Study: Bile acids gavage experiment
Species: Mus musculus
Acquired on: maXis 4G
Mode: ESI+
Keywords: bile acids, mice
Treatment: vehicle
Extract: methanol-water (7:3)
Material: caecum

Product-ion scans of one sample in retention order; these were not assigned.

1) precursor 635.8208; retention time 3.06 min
	260.196/1.000
	147.112/0.667
	585.359/0.661
	635.824/0.648
	375.224/0.581
	186.088/0.555
	402.163/0.355
	445.237/0.350
	417.201/0.297
	403.171/0.262
	530.272/0.260
	632.324/0.241
	586.359/0.229
	633.332/0.229
	471.189/0.228
	399.186/0.224
	203.065/0.221
	634.286/0.219
	141.068/0.215
	261.195/0.215
	304.114/0.206
	582.219/0.204

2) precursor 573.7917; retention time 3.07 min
	258.144/1.000
	573.792/0.987
	147.112/0.693
	129.102/0.675
	244.128/0.631
	215.138/0.615
	201.124/0.604
	275.169/0.562
	257.157/0.486
	185.165/0.463
	357.176/0.445
	229.153/0.398
	146.062/0.342
	229.117/0.335
	174.058/0.317
	285.152/0.312
	197.125/0.300
	187.108/0.295
	213.158/0.277
	173.127/0.273
	345.138/0.272
	228.133/0.267

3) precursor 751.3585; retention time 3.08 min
	187.107/1.000
	201.122/0.330
	301.149/0.313
	365.142/0.291
	223.106/0.253
	288.151/0.241
	565.258/0.219
	270.143/0.210
	173.127/0.186
	136.075/0.178
	433.205/0.158
	251.103/0.156
	284.121/0.145
	751.364/0.120
	302.154/0.118
	566.255/0.113
	188.108/0.108
	278.109/0.095
	520.240/0.089
	547.255/0.081
	357.173/0.077
	129.105/0.073

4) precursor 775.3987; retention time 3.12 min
	413.165/1.000
	431.175/0.875
	342.126/0.238
	360.141/0.224
	670.302/0.207
	414.167/0.182
	773.404/0.165
	775.391/0.127
	432.181/0.117
	772.457/0.106
	240.131/0.100
	472.271/0.096
	671.301/0.090
	599.260/0.083
	433.181/0.080
	772.362/0.077
	332.141/0.071
	316.109/0.066
	640.361/0.057
	241.084/0.055
	343.129/0.055
	771.473/0.051

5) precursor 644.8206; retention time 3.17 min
	214.118/1.000
	285.155/0.706
	529.228/0.607
	215.140/0.591
	400.183/0.338
	642.350/0.315
	230.114/0.303
	217.116/0.289
	136.077/0.276
	628.282/0.259
	316.122/0.256
	232.138/0.251
	129.102/0.244
	186.125/0.242
	301.117/0.235
	201.083/0.234
	383.157/0.227
	430.158/0.225
	530.217/0.223
	216.099/0.216
	429.212/0.216
	642.431/0.213

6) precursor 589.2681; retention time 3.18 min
	157.133/1.000
	185.127/0.923
	185.163/0.128
	589.273/0.125
	284.194/0.113
	186.131/0.108
	158.136/0.098
	86.098/0.090
	229.152/0.058
	143.118/0.044
	201.122/0.044
	239.171/0.043
	243.130/0.041
	129.101/0.040
	399.124/0.038
	213.161/0.036
	215.141/0.035
	387.217/0.035
	587.305/0.033
	416.198/0.031

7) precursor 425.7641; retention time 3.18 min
	110.072/1.000
	223.154/0.679
	251.149/0.265
	242.149/0.219
	175.119/0.210
	178.133/0.137
	271.176/0.119
	313.184/0.112
	86.097/0.088
	157.134/0.080
	136.073/0.079
	224.154/0.072
	425.764/0.070
	214.153/0.070
	361.195/0.067
	120.082/0.066
	183.148/0.058
	355.238/0.057
	229.154/0.056
	215.142/0.054
	342.211/0.053
	111.075/0.053

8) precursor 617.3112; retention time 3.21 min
	230.077/1.000
	287.098/0.648
	302.095/0.609
	215.137/0.571
	201.124/0.516
	86.098/0.379
	187.106/0.358
	217.118/0.318
	136.074/0.310
	229.120/0.291
	143.118/0.290
	228.134/0.290
	147.114/0.282
	233.147/0.272
	243.131/0.266
	129.102/0.254
	211.141/0.247
	213.122/0.246
	244.091/0.239
	414.201/0.239
	217.081/0.234
	203.101/0.233

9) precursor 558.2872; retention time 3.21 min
	229.118/1.000
	201.122/0.766
	242.148/0.449
	215.137/0.405
	129.103/0.346
	187.108/0.342
	230.118/0.288
	558.282/0.278
	300.164/0.269
	243.131/0.256
	229.153/0.246
	404.191/0.234
	213.159/0.230
	228.134/0.230
	136.077/0.225
	147.112/0.221
	187.143/0.212
	175.118/0.211
	329.179/0.208
	343.162/0.202
	185.163/0.200
	86.099/0.193

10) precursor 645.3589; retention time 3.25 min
	328.184/1.000
	300.153/0.660
	399.222/0.603
	185.163/0.478
	213.159/0.422
	187.071/0.255
	246.144/0.201
	229.117/0.196
	329.188/0.180
	133.061/0.155
	185.128/0.144
	413.238/0.135
	512.303/0.135
	371.226/0.124
	400.226/0.120
	484.311/0.108
	272.159/0.096
	86.097/0.094
	301.156/0.086
	157.133/0.086
	286.139/0.084
	385.243/0.079

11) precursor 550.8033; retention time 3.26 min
	171.112/1.000
	143.117/0.620
	201.124/0.492
	147.112/0.477
	136.075/0.466
	200.139/0.427
	187.142/0.397
	231.100/0.383
	129.102/0.367
	175.118/0.348
	263.139/0.333
	228.135/0.329
	242.149/0.316
	217.081/0.311
	229.155/0.297
	173.094/0.281
	221.092/0.250
	359.225/0.238
	215.139/0.232
	549.274/0.225
	183.114/0.223
	199.179/0.221

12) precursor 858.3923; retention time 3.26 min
	858.394/1.000
	266.123/0.817
	652.324/0.396
	422.212/0.326
	110.072/0.182
	155.088/0.151
	553.255/0.122
	249.095/0.120
	229.155/0.119
	263.142/0.117
	267.131/0.113
	171.115/0.106
	856.460/0.103
	458.239/0.089
	458.268/0.085
	227.172/0.083
	653.318/0.082
	409.171/0.082
	248.123/0.079
	267.107/0.079
	323.139/0.076
	217.117/0.075

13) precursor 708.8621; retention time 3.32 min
	316.149/1.000
	187.107/0.582
	699.403/0.526
	159.113/0.355
	415.217/0.249
	707.335/0.226
	708.864/0.224
	229.113/0.221
	215.140/0.173
	706.353/0.164
	700.409/0.162
	317.151/0.145
	169.101/0.108
	496.201/0.097
	344.145/0.094
	530.259/0.093
	446.256/0.087
	326.133/0.087
	263.142/0.085
	288.132/0.081
	239.111/0.074
	201.121/0.073

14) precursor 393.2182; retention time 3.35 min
	164.070/1.000
	136.075/0.371
	120.083/0.195
	188.070/0.142
	114.093/0.126
	165.074/0.110
	129.104/0.096
	132.083/0.077
	183.116/0.075
	244.162/0.073
	166.086/0.069
	156.079/0.066
	128.104/0.065
	116.070/0.063
	147.115/0.056
	91.057/0.055
	130.085/0.054
	110.071/0.054
	158.091/0.051
	159.114/0.051
	183.152/0.050
	103.057/0.049

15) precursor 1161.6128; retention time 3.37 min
	1161.623/1.000
	229.155/0.115
	575.314/0.096
	1143.585/0.093
	574.290/0.089
	748.372/0.084
	1075.531/0.080
	342.233/0.076
	514.249/0.076
	764.302/0.076
	1033.399/0.076
	180.094/0.071
	1013.502/0.071
	215.150/0.070
	786.155/0.070
	662.241/0.069
	708.350/0.069
	523.275/0.068
	600.243/0.068
	616.234/0.068
	876.431/0.068
	173.066/0.067

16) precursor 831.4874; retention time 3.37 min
	831.494/1.000
	215.139/0.206
	201.122/0.146
	293.111/0.102
	829.459/0.094
	458.232/0.091
	175.117/0.088
	270.167/0.087
	197.129/0.082
	213.121/0.082
	306.138/0.079
	828.407/0.079
	187.109/0.077
	431.211/0.077
	330.170/0.076
	357.176/0.075
	542.319/0.074
	217.117/0.073
	213.157/0.072
	506.259/0.070
	245.109/0.068
	315.162/0.067

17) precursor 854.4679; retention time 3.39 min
	668.371/1.000
	555.288/0.747
	651.341/0.459
	538.266/0.323
	556.293/0.273
	669.368/0.261
	640.388/0.258
	539.268/0.214
	652.352/0.207
	510.260/0.198
	623.340/0.192
	425.178/0.179
	187.109/0.171
	427.230/0.137
	854.476/0.130
	231.092/0.127
	246.141/0.127
	356.190/0.125
	670.382/0.112
	285.161/0.111
	229.157/0.111
	175.118/0.107

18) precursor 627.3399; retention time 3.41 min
	243.132/1.000
	215.138/0.477
	229.154/0.202
	457.228/0.148
	627.349/0.142
	399.228/0.124
	244.135/0.124
	342.200/0.097
	300.154/0.088
	473.283/0.087
	229.116/0.073
	230.154/0.070
	345.214/0.066
	480.251/0.064
	201.126/0.060
	171.110/0.059
	216.144/0.059
	173.091/0.054
	625.364/0.052
	155.078/0.051
	247.114/0.051
	175.118/0.048

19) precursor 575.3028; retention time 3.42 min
	215.138/1.000
	229.152/0.669
	185.163/0.654
	187.107/0.456
	201.122/0.436
	86.098/0.403
	344.144/0.403
	444.214/0.360
	102.057/0.348
	213.158/0.348
	520.278/0.341
	243.132/0.322
	203.123/0.316
	242.146/0.308
	330.155/0.297
	199.177/0.290
	217.117/0.285
	573.337/0.276
	230.074/0.255
	129.105/0.243
	229.122/0.223
	230.157/0.222

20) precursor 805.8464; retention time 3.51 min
	805.847/1.000
	803.455/0.310
	229.152/0.286
	803.410/0.257
	407.165/0.244
	802.447/0.210
	234.150/0.209
	420.224/0.207
	159.092/0.202
	215.132/0.169
	187.105/0.148
	637.357/0.132
	380.215/0.127
	601.323/0.125
	548.285/0.124
	127.039/0.120
	789.382/0.118
	416.189/0.114
	621.295/0.113
	794.343/0.109
	244.108/0.102
	514.268/0.102

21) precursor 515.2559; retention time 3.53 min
	251.119/1.000
	446.260/0.434
	279.114/0.310
	206.099/0.292
	120.081/0.271
	171.111/0.214
	442.273/0.203
	229.154/0.201
	252.124/0.175
	287.157/0.173
	143.118/0.170
	199.179/0.150
	227.173/0.137
	147.113/0.134
	271.137/0.131
	294.215/0.128
	219.114/0.117
	447.265/0.115
	259.168/0.110
	104.055/0.104
	136.072/0.104
	159.086/0.101

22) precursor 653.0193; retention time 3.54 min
	171.112/1.000
	143.118/0.881
	568.344/0.613
	244.164/0.383
	639.378/0.339
	569.350/0.242
	402.699/0.219
	493.206/0.206
	325.186/0.172
	596.316/0.167
	435.235/0.147
	574.286/0.146
	640.380/0.140
	651.334/0.133
	465.206/0.132
	459.741/0.123
	200.138/0.117
	393.695/0.115
	595.983/0.113
	596.655/0.112
	228.134/0.110
	203.102/0.109

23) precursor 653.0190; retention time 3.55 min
	650.847/1.000
	651.348/0.852
	171.112/0.603
	143.117/0.486
	568.344/0.481
	639.383/0.262
	596.317/0.248
	595.984/0.233
	493.203/0.224
	569.344/0.193
	244.164/0.188
	402.697/0.162
	459.239/0.154
	596.656/0.134
	435.239/0.111
	574.284/0.102
	231.098/0.102
	393.692/0.099
	500.762/0.099
	653.021/0.093
	358.209/0.092
	640.387/0.091

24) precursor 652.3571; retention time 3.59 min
	143.118/1.000
	171.112/0.943
	568.341/0.814
	244.165/0.460
	493.203/0.420
	639.376/0.343
	229.156/0.265
	650.847/0.250
	640.385/0.247
	358.204/0.244
	401.711/0.236
	325.185/0.233
	86.098/0.220
	345.164/0.206
	465.207/0.193
	569.345/0.191
	110.072/0.181
	402.209/0.169
	231.096/0.164
	215.137/0.151
	187.105/0.142
	227.100/0.141

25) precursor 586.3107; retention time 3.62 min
	249.159/1.000
	183.147/0.634
	286.177/0.465
	211.144/0.350
	342.128/0.327
	136.075/0.320
	277.157/0.293
	201.124/0.282
	375.223/0.208
	250.161/0.206
	229.152/0.204
	260.197/0.197
	147.111/0.177
	173.129/0.173
	129.104/0.167
	197.124/0.163
	357.212/0.162
	326.169/0.159
	200.138/0.158
	282.182/0.152
	479.256/0.148
	215.136/0.134

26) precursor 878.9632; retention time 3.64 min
	878.967/1.000
	740.892/0.307
	741.394/0.237
	741.897/0.145
	260.195/0.090
	585.356/0.082
	558.327/0.075
	277.155/0.069
	487.290/0.061
	877.439/0.060
	147.114/0.052
	249.158/0.050
	876.465/0.050
	742.395/0.047
	374.204/0.047
	375.220/0.042
	259.200/0.040
	876.405/0.038
	672.384/0.037
	870.955/0.037
	870.457/0.030
	586.354/0.028

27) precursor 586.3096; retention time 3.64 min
	249.158/1.000
	136.075/0.722
	183.149/0.579
	277.154/0.507
	215.137/0.503
	286.174/0.445
	211.143/0.405
	260.197/0.403
	86.098/0.399
	227.174/0.334
	247.107/0.303
	199.179/0.280
	229.151/0.269
	171.112/0.252
	284.198/0.217
	147.114/0.202
	282.182/0.199
	213.159/0.193
	201.083/0.192
	375.219/0.189
	120.081/0.181
	250.166/0.181

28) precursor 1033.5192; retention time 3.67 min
	435.188/1.000
	599.337/0.889
	1033.514/0.456
	506.225/0.372
	600.339/0.355
	528.302/0.247
	436.191/0.171
	486.257/0.170
	507.231/0.156
	415.215/0.151
	581.331/0.127
	529.303/0.121
	571.342/0.112
	510.290/0.108
	884.479/0.090
	251.107/0.078
	601.341/0.075
	286.174/0.065
	397.207/0.064
	619.315/0.064
	437.188/0.061
	357.170/0.056

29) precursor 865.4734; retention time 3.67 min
	865.479/1.000
	215.137/0.883
	371.225/0.610
	863.419/0.599
	862.483/0.427
	284.194/0.393
	658.341/0.380
	229.154/0.358
	245.185/0.354
	542.290/0.349
	529.301/0.289
	862.425/0.272
	316.185/0.255
	715.354/0.232
	440.243/0.199
	303.161/0.194
	640.325/0.193
	171.110/0.186
	628.365/0.182
	372.233/0.170
	459.238/0.169
	861.445/0.168

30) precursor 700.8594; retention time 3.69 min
	229.152/1.000
	215.136/0.104
	316.183/0.093
	357.206/0.091
	228.129/0.089
	230.159/0.086
	277.153/0.086
	249.157/0.084
	471.249/0.084
	376.186/0.079
	392.175/0.078
	120.084/0.075
	263.137/0.060
	571.273/0.059
	183.153/0.058
	698.326/0.057
	200.138/0.056
	261.124/0.056
	185.090/0.055
	342.212/0.054
	173.125/0.053
	187.112/0.053

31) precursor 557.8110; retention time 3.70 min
	217.136/1.000
	229.153/0.536
	245.134/0.359
	215.139/0.357
	486.291/0.292
	227.174/0.266
	327.202/0.252
	325.185/0.249
	201.120/0.248
	120.082/0.226
	86.098/0.226
	136.075/0.222
	199.180/0.209
	214.118/0.183
	218.139/0.177
	116.072/0.172
	185.163/0.169
	172.115/0.155
	229.118/0.150
	104.054/0.150
	212.104/0.146
	330.201/0.128

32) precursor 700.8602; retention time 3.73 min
	229.153/1.000
	215.138/0.199
	385.255/0.194
	230.110/0.169
	230.155/0.148
	316.183/0.147
	197.128/0.144
	698.328/0.122
	699.354/0.119
	120.080/0.106
	527.315/0.096
	201.120/0.092
	698.903/0.092
	227.175/0.089
	374.205/0.079
	211.145/0.079
	343.194/0.078
	243.133/0.076
	284.165/0.075
	414.245/0.073
	697.333/0.073
	228.135/0.071

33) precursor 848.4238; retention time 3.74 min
	542.284/1.000
	443.214/0.330
	848.427/0.314
	846.452/0.248
	429.196/0.215
	845.476/0.189
	543.287/0.182
	328.188/0.105
	808.004/0.102
	514.291/0.101
	845.397/0.096
	844.472/0.095
	229.153/0.093
	187.107/0.088
	515.291/0.083
	616.298/0.082
	487.251/0.065
	218.150/0.065
	521.809/0.062
	127.061/0.061
	444.224/0.059
	263.139/0.057

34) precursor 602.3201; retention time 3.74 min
	185.128/1.000
	157.133/0.567
	314.167/0.430
	229.155/0.392
	201.125/0.358
	243.133/0.314
	215.138/0.243
	358.158/0.239
	136.077/0.228
	187.105/0.220
	602.323/0.209
	86.097/0.192
	199.181/0.190
	230.113/0.184
	427.257/0.179
	158.135/0.173
	173.128/0.172
	470.260/0.168
	120.084/0.148
	228.134/0.148
	263.138/0.141
	261.155/0.138

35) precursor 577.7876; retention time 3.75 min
	120.082/1.000
	249.122/0.525
	201.123/0.388
	277.114/0.326
	260.197/0.316
	215.135/0.310
	263.139/0.266
	229.157/0.213
	187.109/0.209
	185.166/0.208
	229.117/0.207
	129.104/0.195
	314.171/0.191
	577.794/0.184
	243.135/0.177
	183.148/0.158
	250.128/0.157
	143.117/0.156
	211.146/0.156
	147.114/0.132
	326.175/0.127
	136.078/0.126

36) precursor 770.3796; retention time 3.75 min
	229.154/1.000
	661.338/0.964
	770.387/0.662
	768.389/0.591
	555.318/0.467
	661.841/0.407
	357.251/0.403
	229.121/0.362
	215.138/0.360
	187.107/0.347
	445.230/0.343
	120.084/0.336
	613.296/0.326
	116.068/0.319
	263.138/0.311
	662.342/0.306
	507.218/0.304
	534.260/0.298
	615.308/0.298
	542.272/0.296
	182.081/0.287
	272.169/0.285

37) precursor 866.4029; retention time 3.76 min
	866.405/1.000
	333.192/0.131
	433.165/0.109
	263.144/0.100
	582.322/0.084
	491.263/0.074
	229.127/0.070
	147.114/0.062
	656.377/0.054
	215.139/0.054
	534.222/0.054
	316.154/0.053
	456.244/0.052
	120.081/0.048
	159.088/0.046
	229.153/0.046
	227.175/0.045
	229.101/0.043
	376.150/0.041
	344.139/0.040
	516.210/0.038
	492.267/0.038

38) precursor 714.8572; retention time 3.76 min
	213.160/1.000
	185.164/0.967
	314.207/0.571
	385.240/0.372
	714.862/0.363
	367.232/0.353
	187.109/0.260
	227.176/0.243
	712.425/0.232
	215.137/0.227
	284.196/0.211
	229.155/0.204
	470.294/0.204
	526.323/0.198
	136.077/0.153
	263.141/0.149
	528.305/0.146
	316.155/0.145
	197.130/0.144
	498.297/0.144
	229.118/0.143
	296.198/0.137

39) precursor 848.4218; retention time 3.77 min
	359.203/1.000
	846.464/0.514
	458.275/0.409
	229.155/0.329
	845.469/0.327
	399.232/0.305
	808.003/0.191
	270.185/0.190
	487.241/0.187
	735.375/0.171
	360.206/0.163
	828.429/0.159
	845.374/0.159
	271.192/0.154
	136.076/0.151
	263.131/0.149
	477.265/0.147
	229.114/0.146
	846.376/0.128
	429.193/0.127
	844.463/0.127
	621.351/0.126

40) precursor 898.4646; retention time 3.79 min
	229.153/1.000
	896.421/0.493
	230.156/0.213
	894.438/0.124
	187.114/0.118
	895.433/0.103
	373.203/0.095
	371.189/0.087
	630.288/0.083
	476.230/0.082
	700.380/0.077
	406.161/0.076
	460.198/0.071
	263.136/0.070
	86.097/0.066
	534.280/0.065
	472.267/0.063
	189.086/0.059
	498.322/0.059
	272.163/0.058
	828.380/0.057
	215.137/0.057

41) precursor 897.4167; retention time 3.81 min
	229.153/1.000
	897.420/0.773
	287.134/0.362
	895.462/0.282
	630.284/0.271
	187.107/0.206
	894.474/0.186
	303.159/0.185
	230.153/0.184
	645.297/0.174
	631.292/0.171
	116.071/0.168
	300.154/0.161
	510.246/0.161
	894.431/0.161
	509.239/0.159
	893.442/0.158
	397.233/0.155
	715.373/0.149
	215.129/0.145
	300.186/0.137
	565.306/0.136

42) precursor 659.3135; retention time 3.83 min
	136.076/1.000
	637.247/0.224
	159.090/0.222
	147.114/0.206
	233.128/0.186
	412.716/0.165
	398.719/0.165
	86.098/0.163
	229.117/0.152
	413.224/0.124
	261.122/0.123
	317.191/0.117
	120.082/0.106
	399.221/0.106
	407.187/0.105
	201.123/0.104
	137.080/0.101
	260.158/0.100
	215.139/0.097
	638.249/0.094
	216.100/0.092
	469.262/0.091

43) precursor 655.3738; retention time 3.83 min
	471.255/1.000
	136.075/0.858
	147.076/0.737
	240.097/0.414
	279.131/0.397
	260.156/0.363
	472.264/0.326
	212.102/0.263
	201.121/0.260
	325.185/0.252
	426.161/0.252
	258.110/0.247
	584.339/0.238
	120.080/0.208
	159.089/0.202
	227.176/0.196
	233.130/0.196
	311.136/0.188
	229.157/0.184
	130.050/0.178
	454.230/0.173
	531.320/0.171

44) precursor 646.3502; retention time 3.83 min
	213.158/1.000
	185.162/0.343
	326.240/0.250
	214.159/0.243
	646.351/0.225
	590.322/0.204
	173.130/0.173
	201.123/0.166
	229.152/0.163
	86.097/0.153
	215.136/0.151
	333.189/0.150
	644.350/0.148
	243.127/0.145
	186.167/0.143
	129.103/0.137
	261.154/0.134
	229.122/0.131
	211.142/0.126
	166.087/0.125
	445.195/0.124
	199.180/0.120

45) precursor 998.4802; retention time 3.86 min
	477.267/1.000
	362.202/0.725
	721.334/0.711
	263.136/0.589
	996.533/0.571
	300.171/0.512
	995.504/0.512
	682.341/0.491
	291.173/0.474
	488.197/0.453
	553.300/0.439
	335.151/0.408
	359.164/0.404
	996.500/0.404
	320.144/0.401
	399.225/0.401
	391.235/0.383
	564.256/0.369
	277.116/0.366
	867.450/0.355
	303.168/0.338
	229.156/0.334

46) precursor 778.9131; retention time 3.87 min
	498.253/1.000
	603.296/0.764
	403.180/0.651
	385.170/0.596
	778.916/0.557
	316.149/0.527
	298.137/0.496
	585.284/0.384
	516.265/0.314
	499.252/0.246
	487.299/0.240
	175.117/0.232
	416.260/0.213
	604.297/0.194
	480.247/0.192
	288.202/0.180
	386.175/0.167
	288.153/0.162
	567.275/0.158
	404.184/0.146
	586.284/0.131
	470.255/0.127

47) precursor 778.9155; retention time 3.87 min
	498.253/1.000
	603.297/0.730
	385.170/0.700
	403.182/0.637
	298.139/0.587
	778.915/0.513
	316.148/0.489
	516.265/0.469
	585.287/0.449
	487.297/0.252
	416.259/0.245
	175.118/0.229
	288.202/0.225
	604.298/0.212
	480.237/0.205
	499.256/0.194
	586.290/0.176
	203.065/0.171
	201.123/0.164
	288.155/0.163
	386.172/0.149
	229.152/0.146

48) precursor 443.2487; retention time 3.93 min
	250.141/1.000
	137.060/0.743
	206.117/0.633
	267.168/0.483
	179.069/0.285
	207.119/0.189
	107.051/0.137
	251.144/0.119
	173.128/0.108
	120.079/0.098
	86.098/0.094
	144.080/0.080
	151.078/0.080
	295.197/0.077
	215.139/0.076
	201.119/0.058
	136.079/0.053
	119.090/0.052
	187.146/0.051
	233.099/0.051
	138.060/0.050
	149.062/0.050

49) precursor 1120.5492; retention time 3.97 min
	1120.556/1.000
	628.329/0.804
	989.458/0.248
	629.345/0.245
	493.226/0.135
	890.380/0.127
	741.418/0.120
	380.150/0.118
	990.464/0.105
	398.158/0.098
	1116.552/0.098
	263.142/0.094
	215.137/0.087
	891.390/0.077
	630.322/0.065
	373.156/0.063
	609.328/0.063
	1118.534/0.058
	762.333/0.056
	497.224/0.056
	305.186/0.055
	742.404/0.054

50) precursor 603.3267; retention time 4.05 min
	199.180/1.000
	229.154/0.506
	227.176/0.360
	244.163/0.346
	342.204/0.340
	201.121/0.304
	263.140/0.267
	86.099/0.233
	229.124/0.209
	413.129/0.208
	147.113/0.195
	357.178/0.172
	200.182/0.168
	136.075/0.146
	215.137/0.141
	358.170/0.135
	228.138/0.123
	300.159/0.118
	129.102/0.111
	120.082/0.109
	601.303/0.102
	343.202/0.101

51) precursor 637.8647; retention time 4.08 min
	227.174/1.000
	326.243/0.549
	199.179/0.490
	228.178/0.149
	425.310/0.134
	199.145/0.119
	327.246/0.116
	397.316/0.094
	489.304/0.085
	171.148/0.084
	213.159/0.079
	200.184/0.068
	136.076/0.066
	362.205/0.062
	475.288/0.057
	312.227/0.057
	86.097/0.053
	426.312/0.053
	263.138/0.052
	588.374/0.050
	344.182/0.049
	425.713/0.045

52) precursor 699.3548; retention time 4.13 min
	215.137/1.000
	666.354/0.438
	339.165/0.384
	229.154/0.382
	667.359/0.318
	136.070/0.306
	120.079/0.269
	454.192/0.254
	377.144/0.249
	243.132/0.237
	197.129/0.234
	472.191/0.191
	245.128/0.190
	201.127/0.180
	175.117/0.178
	357.172/0.177
	102.055/0.175
	585.287/0.173
	259.088/0.169
	303.172/0.169
	86.098/0.159
	619.270/0.158

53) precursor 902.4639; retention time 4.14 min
	357.211/1.000
	902.452/0.182
	358.214/0.160
	229.152/0.124
	226.115/0.105
	541.303/0.104
	359.219/0.103
	692.313/0.103
	116.071/0.102
	900.430/0.099
	325.183/0.090
	263.141/0.088
	898.458/0.085
	218.113/0.084
	244.129/0.079
	411.181/0.078
	607.318/0.076
	899.466/0.076
	403.203/0.073
	900.516/0.072
	215.139/0.068
	532.275/0.067

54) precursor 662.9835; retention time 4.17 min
	230.113/1.000
	195.074/0.425
	201.124/0.418
	120.081/0.354
	119.083/0.336
	443.173/0.231
	263.136/0.216
	104.054/0.212
	406.230/0.204
	229.115/0.193
	243.127/0.193
	276.162/0.183
	231.117/0.177
	302.153/0.172
	260.107/0.168
	185.163/0.167
	173.126/0.165
	185.124/0.156
	202.118/0.151
	572.217/0.151
	159.090/0.151
	86.098/0.144

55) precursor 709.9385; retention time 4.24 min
	214.117/1.000
	327.202/0.677
	244.163/0.358
	299.207/0.303
	328.206/0.145
	546.838/0.142
	547.340/0.122
	215.119/0.120
	709.945/0.118
	357.248/0.089
	120.082/0.069
	603.896/0.067
	86.098/0.063
	470.325/0.062
	186.123/0.057
	444.107/0.048
	229.155/0.041
	640.424/0.041
	603.375/0.038
	201.118/0.037
	245.170/0.036
	228.136/0.035

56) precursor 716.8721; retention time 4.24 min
	173.127/1.000
	276.166/0.783
	375.234/0.744
	263.139/0.661
	342.199/0.625
	455.283/0.547
	201.125/0.472
	173.090/0.452
	120.080/0.376
	201.085/0.307
	328.221/0.302
	136.077/0.267
	376.234/0.261
	488.315/0.205
	175.120/0.204
	215.137/0.198
	343.205/0.198
	229.153/0.195
	264.141/0.194
	357.168/0.183
	715.357/0.180
	456.293/0.177

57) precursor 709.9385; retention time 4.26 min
	214.118/1.000
	327.201/0.614
	299.205/0.310
	244.164/0.260
	546.840/0.219
	547.341/0.139
	709.942/0.138
	328.200/0.111
	215.121/0.109
	357.249/0.107
	186.124/0.091
	470.331/0.080
	603.883/0.066
	212.098/0.052
	263.139/0.048
	603.379/0.046
	282.176/0.037
	245.171/0.036
	300.212/0.035
	651.385/0.035
	640.441/0.035
	147.114/0.033

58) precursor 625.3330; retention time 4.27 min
	622.031/1.000
	623.034/0.350
	591.316/0.104
	347.167/0.072
	466.232/0.070
	592.322/0.036
	348.166/0.031
	211.138/0.030

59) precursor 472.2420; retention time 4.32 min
	180.101/1.000
	181.103/0.161
	303.170/0.103
	347.162/0.078
	199.177/0.069
	168.070/0.067
	120.078/0.061
	86.101/0.052
	110.075/0.051
	263.138/0.043
	123.115/0.043
	166.088/0.043
	138.092/0.036
	124.077/0.034
	169.081/0.033
	133.101/0.032
	85.032/0.032

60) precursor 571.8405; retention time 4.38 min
	199.182/1.000
	342.196/0.522
	227.177/0.405
	86.098/0.342
	200.183/0.246
	229.157/0.218
	175.120/0.181
	201.123/0.173
	130.056/0.143
	570.308/0.132
	187.147/0.125
	120.080/0.122
	403.227/0.117
	258.107/0.109
	455.297/0.108
	242.151/0.104
	116.073/0.104
	173.131/0.101
	229.116/0.099
	143.119/0.095
	386.195/0.094
	516.313/0.094

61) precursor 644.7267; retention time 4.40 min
	244.164/1.000
	212.103/0.496
	201.122/0.301
	357.249/0.256
	229.154/0.213
	296.195/0.204
	86.098/0.199
	513.306/0.196
	640.440/0.180
	385.250/0.154
	314.207/0.146
	325.183/0.143
	569.404/0.131
	325.151/0.129
	627.353/0.123
	120.082/0.123
	326.181/0.121
	245.169/0.120
	173.127/0.119
	342.190/0.117
	546.849/0.113
	524.287/0.111

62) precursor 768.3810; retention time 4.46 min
	180.100/1.000
	339.116/0.791
	464.202/0.644
	305.184/0.526
	303.168/0.453
	229.150/0.220
	193.097/0.153
	181.100/0.143
	341.181/0.139
	340.119/0.138
	136.081/0.137
	466.209/0.137
	465.203/0.135
	175.119/0.132
	229.117/0.130
	86.099/0.123
	555.259/0.120
	143.118/0.117
	142.122/0.114
	243.134/0.113
	261.154/0.109
	129.109/0.104

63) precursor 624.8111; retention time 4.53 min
	622.029/1.000
	247.110/0.152
	623.031/0.151
	346.211/0.041
	185.161/0.040
